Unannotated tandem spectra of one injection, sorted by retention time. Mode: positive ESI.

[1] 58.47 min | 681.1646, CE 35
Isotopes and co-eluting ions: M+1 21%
m/z 258.023:4 286.152:13 301.096:100 433.194:3 463.197:4 505.195:4 549.152:58 595.125:7 644.335:3 648.283:2 662.309:6 663.391:5

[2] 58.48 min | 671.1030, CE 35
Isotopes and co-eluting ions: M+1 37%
m/z 300.047:7 309.191:7 355.362:10 356.188:7 389.334:10 396.092:7 404.787:16 435.309:8 445.319:9 446.958:11 496.284:7 504.806:20 507.059:100 508.159:14 527.139:18 536.665:11 550.595:12 553.249:11 554.464:8 569.296:17 600.727:9 608.342:7 610.184:36 611.290:10 617.411:7 625.470:7 626.599:10 627.545:34 635.589:8 639.369:24 641.459:11 645.561:16 648.476:15 652.252:38 653.219:48 654.480:20

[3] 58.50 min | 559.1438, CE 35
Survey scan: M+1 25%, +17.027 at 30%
m/z 251.105:10 271.194:17 311.225:7 356.171:9 375.759:23 379.343:23 393.378:9 394.705:30 411.397:21 412.501:20 427.425:9 429.064:10 437.290:8 451.355:8 455.322:16 458.318:9 459.260:14 467.007:19 468.569:12 474.345:20 486.724:10 491.164:8 495.429:9 497.415:22 498.547:11 500.132:10 508.122:14 510.848:9 513.280:11 515.379:44 523.493:21 527.162:23 529.786:8 540.395:39 541.494:100 550.260:25

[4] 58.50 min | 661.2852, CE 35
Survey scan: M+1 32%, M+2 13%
m/z 315.069:2 373.135:4 402.967:3 450.500:2 497.109:5 503.161:3 504.202:3 506.349:13 508.389:12 537.806:4 561.709:3 569.311:3 582.441:3 585.550:2 597.578:2 599.226:4 601.471:4 610.199:3 611.325:26 616.762:6 617.531:14 620.237:2 629.215:51 633.377:6 642.058:5 642.728:21 643.400:100 644.459:3 646.021:3 647.728:2

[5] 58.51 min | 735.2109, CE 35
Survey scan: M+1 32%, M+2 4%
m/z 271.124:100 272.115:68 273.066:16 433.235:2 434.272:3 476.282:3 488.233:6 489.159:3 502.223:3 519.250:26 520.227:46 521.199:22 561.320:3 603.414:5 605.275:4 650.209:10 651.292:8 692.393:3 718.394:7 719.274:5

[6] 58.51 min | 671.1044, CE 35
m/z 224.175:5 244.152:5 263.281:7 297.043:9 301.032:6 364.240:7 400.268:8 444.096:4 447.285:26 462.681:23 489.183:7 506.941:100 515.391:5 517.108:5 519.102:7 520.037:5 524.161:6 527.212:8 542.979:7 569.010:11 570.488:7 587.400:7 598.485:5 606.364:5 608.963:5 613.308:6 623.637:4 624.457:5 626.391:17 628.404:9 636.467:5 639.348:16 641.752:7 645.874:15 652.357:52 653.290:40

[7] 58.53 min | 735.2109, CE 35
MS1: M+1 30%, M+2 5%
m/z 271.058:100 433.181:5 475.080:3 487.282:6 519.129:53 649.247:7 717.268:4

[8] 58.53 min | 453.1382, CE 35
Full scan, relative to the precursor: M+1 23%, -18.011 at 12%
m/z 144.976:4 146.944:100 165.133:5 187.127:6 205.020:2 231.114:11 233.053:6 252.995:5 255.046:11 257.061:2 259.158:3 270.989:18 273.119:5 289.037:18 291.076:19 309.227:13 313.179:7 314.196:2 331.074:6 333.273:3 349.000:4 351.108:40 381.017:2 391.223:2 392.250:2 399.305:4 405.319:2 409.352:2 416.223:2 417.164:8 426.468:2 434.253:13 435.202:44

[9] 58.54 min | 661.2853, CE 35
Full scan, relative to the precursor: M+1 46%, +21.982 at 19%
m/z 267.223:3 269.145:4 271.204:2 315.163:3 317.159:2 340.946:4 354.211:3 368.427:2 384.348:2 432.259:3 470.842:4 474.740:4 492.202:3 494.494:3 504.231:8 506.272:10 508.316:10 512.522:2 522.109:3 551.437:2 555.521:5 567.459:3 575.611:4 585.631:6 601.204:4 611.290:30 613.261:5 615.311:5 616.407:3 617.255:13 625.348:13 628.090:8 629.256:81 642.658:39 643.339:100 644.978:5

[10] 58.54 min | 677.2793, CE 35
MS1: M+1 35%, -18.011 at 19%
m/z 259.151:8 271.171:15 301.224:8 309.174:11 313.050:14 319.119:11 326.217:11 337.224:16 383.343:13 408.359:12 409.240:6 436.317:18 454.195:9 455.218:11 493.492:5 494.308:6 511.301:52 512.393:23 529.233:90 530.318:53 547.171:60 548.179:26 583.452:6 584.364:8 599.518:5 601.293:35 602.466:30 617.439:6 626.819:6 627.511:17 640.329:11 641.443:18 644.579:6 645.335:26 658.311:47 659.363:100

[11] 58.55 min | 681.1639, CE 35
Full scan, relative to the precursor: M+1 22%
m/z 258.166:3 286.038:11 301.099:100 433.323:2 463.122:5 505.120:3 549.195:49 595.050:6 637.335:2 648.325:3 662.248:5 663.389:2

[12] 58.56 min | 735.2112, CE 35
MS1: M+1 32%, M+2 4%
m/z 271.064:100 433.082:5 475.273:3 487.169:5 501.211:2 519.217:57 649.107:8 717.293:4

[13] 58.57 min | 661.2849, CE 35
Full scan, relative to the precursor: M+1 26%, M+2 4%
m/z 224.241:4 228.202:4 343.403:4 406.435:4 431.377:3 446.408:3 480.326:3 493.548:3 496.605:9 501.388:3 504.120:8 506.305:26 508.402:13 520.914:4 527.322:3 538.524:4 567.524:4 569.536:5 573.369:5 575.194:3 581.513:4 585.850:3 589.524:4 611.308:36 613.288:3 614.461:3 617.433:24 624.691:19 625.496:7 628.620:24 629.340:69 630.464:5 633.419:4 642.729:60 643.425:100 647.066:8

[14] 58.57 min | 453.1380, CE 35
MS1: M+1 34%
m/z 144.962:5 147.007:100 165.029:6 186.968:10 204.902:3 211.128:2 231.077:7 233.165:8 235.241:3 253.073:3 255.174:11 257.267:2 259.170:5 271.106:19 273.156:4 288.973:22 291.148:22 309.093:18 313.093:5 331.185:5 333.132:3 349.284:4 351.109:53 407.190:5 408.068:2 416.021:3 417.250:10 431.884:3 435.245:53

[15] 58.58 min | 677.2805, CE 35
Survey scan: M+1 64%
m/z 259.190:6 271.239:19 301.188:14 307.137:8 309.210:6 313.114:13 319.156:18 326.231:12 337.168:13 368.158:7 392.370:6 408.136:8 409.210:6 428.402:6 430.325:6 436.264:17 437.352:8 454.216:14 455.217:12 511.345:59 512.293:23 529.168:100 530.257:43 547.224:72 548.337:38 583.399:11 601.324:37 602.438:20 617.391:7 627.394:9 640.538:9 641.335:17 645.379:22 649.403:6 658.330:60 659.392:65

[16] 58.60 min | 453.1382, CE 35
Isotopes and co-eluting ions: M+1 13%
m/z 144.901:4 146.991:100 165.017:7 168.932:2 185.121:2 186.920:4 204.839:3 221.191:4 231.102:7 233.167:6 235.108:3 245.218:3 252.970:6 255.121:10 259.197:7 271.006:21 273.096:3 289.031:21 291.007:19 309.063:17 313.315:5 331.255:5 333.121:3 351.199:39 366.777:2 380.238:2 389.139:4 407.181:3 416.363:3 417.185:7 434.461:15 435.258:36 443.306:3

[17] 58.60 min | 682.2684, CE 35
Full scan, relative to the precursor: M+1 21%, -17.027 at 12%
m/z 193.015:3 213.085:5 221.193:7 223.149:100 231.061:10 231.979:4 233.275:3 249.096:7 258.035:3 265.259:3 273.042:6 285.045:5 286.156:5 287.046:5 301.096:64 302.128:73 302.915:3 331.212:4 370.946:3 388.928:19 407.045:12 417.329:4 424.967:4 434.090:3 453.147:11 464.333:3 474.358:3 506.286:7 532.102:3 549.136:15 550.110:40 595.024:5 596.213:3 637.179:4 663.452:5 664.369:8

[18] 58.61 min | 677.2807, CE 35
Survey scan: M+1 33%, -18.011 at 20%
m/z 210.158:6 301.228:13 309.170:11 313.133:10 319.037:15 326.152:7 337.182:15 365.114:7 383.091:8 391.228:5 401.426:6 408.236:7 409.459:7 427.306:7 429.377:6 436.138:10 437.269:9 454.282:15 455.341:7 511.242:71 512.290:25 529.219:100 530.248:43 547.231:59 548.281:34 583.445:10 601.451:43 602.501:20 617.369:7 627.290:13 633.503:11 640.773:14 641.475:13 645.350:21 658.381:57 659.386:63

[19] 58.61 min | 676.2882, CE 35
m/z 203.217:3 210.049:5 221.121:3 245.209:4 307.221:4 309.097:18 313.201:15 320.090:3 326.318:9 344.326:6 383.195:3 387.271:3 389.294:3 408.378:6 410.417:6 411.277:3 426.418:9 428.364:8 429.332:5 436.232:17 447.434:4 454.245:18 455.133:7 465.228:3 493.282:7 511.349:72 529.189:100 547.292:70 576.369:3 583.450:8 601.327:45 625.440:3 640.287:16 643.373:5 656.997:5 658.285:57

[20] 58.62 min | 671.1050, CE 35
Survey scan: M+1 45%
m/z 331.007:7 342.929:12 358.360:21 363.241:7 393.092:16 399.134:7 401.130:9 404.849:15 414.497:8 420.439:11 423.039:7 426.279:12 436.050:6 446.877:9 451.267:10 480.032:7 484.653:9 494.237:6 506.913:100 507.529:6 562.325:6 569.172:19 585.154:10 586.015:9 588.304:14 598.356:20 606.759:16 608.296:10 613.087:9 624.430:17 628.322:8 634.593:11 638.920:11 644.553:6 652.334:41 653.348:35

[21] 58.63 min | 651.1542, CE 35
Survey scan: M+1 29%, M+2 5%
m/z 271.103:100 433.063:5 475.227:3 519.161:57 565.245:5

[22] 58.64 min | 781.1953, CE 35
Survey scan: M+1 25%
m/z 245.130:3 271.167:75 433.084:7 475.188:5 501.266:3 515.257:2 519.184:100 533.258:9 695.078:4 762.658:2 763.478:2

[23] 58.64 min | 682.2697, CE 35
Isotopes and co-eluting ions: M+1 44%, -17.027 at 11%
m/z 205.205:3 208.176:6 221.164:10 223.138:100 231.090:11 233.074:6 248.865:9 265.284:4 267.044:6 273.037:7 284.994:4 286.100:6 287.032:6 301.132:86 302.052:72 313.303:8 343.102:3 389.148:11 407.050:10 424.984:4 434.230:3 435.158:7 436.123:3 452.729:3 453.356:9 463.234:3 506.053:11 549.200:22 550.190:63 595.127:4 596.217:7 638.390:7 646.663:3 649.242:5 663.462:17 664.262:7

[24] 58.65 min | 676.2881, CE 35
m/z 203.070:3 210.064:4 307.129:4 309.185:8 313.102:10 326.238:12 344.136:3 347.173:3 365.180:3 367.313:4 382.337:3 387.167:3 408.391:9 410.233:3 413.375:4 426.068:10 428.217:4 429.242:7 436.320:11 447.265:4 454.206:14 455.267:5 493.317:7 501.357:3 511.213:49 529.256:100 547.256:52 576.248:2 583.376:7 601.390:39 632.223:3 639.493:3 640.441:19 644.280:2 657.778:23 658.510:36

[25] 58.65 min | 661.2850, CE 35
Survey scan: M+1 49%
m/z 261.053:12 271.112:7 303.179:6 345.059:9 362.255:6 412.497:9 414.190:8 418.456:6 425.420:9 436.203:7 466.160:8 509.516:48 511.453:10 525.424:8 526.505:6 527.621:7 530.269:20 539.192:30 554.769:14 576.498:14 587.521:9 588.527:19 599.898:12 612.116:46 612.804:11 616.263:6 618.614:11 625.682:19 628.322:7 629.442:21 630.300:50 630.901:10 634.369:10 638.108:11 643.691:79 644.469:100

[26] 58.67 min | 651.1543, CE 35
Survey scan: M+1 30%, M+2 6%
m/z 271.098:100 433.203:5 475.161:3 519.190:61 565.263:4

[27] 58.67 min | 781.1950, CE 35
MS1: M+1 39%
m/z 271.065:77 433.214:7 475.146:3 519.127:100 533.253:7 695.108:3 762.452:2 763.396:3

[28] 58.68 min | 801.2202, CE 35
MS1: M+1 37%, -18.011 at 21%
m/z 258.147:2 286.144:9 301.098:100

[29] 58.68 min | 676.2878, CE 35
m/z 203.247:3 210.126:5 301.301:3 307.289:3 309.051:11 313.189:7 326.296:7 347.320:3 361.102:2 365.424:2 367.344:3 383.252:3 408.204:7 410.167:4 411.331:5 426.145:9 428.476:6 429.205:5 436.309:16 447.281:4 454.317:14 455.335:4 493.347:4 511.264:53 529.218:100 547.266:49 576.497:2 583.379:5 601.439:35 625.444:3 631.311:4 639.507:3 640.425:13 643.419:2 657.425:14 658.335:50

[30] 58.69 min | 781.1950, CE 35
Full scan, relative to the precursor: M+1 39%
m/z 245.077:3 271.039:88 272.139:33 313.233:2 433.253:8 434.234:4 475.225:6 476.176:3 501.204:3 519.126:100 520.186:70 533.192:9 534.389:7 695.221:3 696.227:3 737.504:4 763.330:4 764.354:2

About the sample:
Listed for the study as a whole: Petroselinum crispum, blank sample
Acquired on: LTQ-FT (Thermo Fisher Scientific)
This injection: cultivar: Paramount; treatment: cultivation shelf grown; tissue: shoot; organism: Petroselinum crispum
Title: LC-MS analysis of parsley
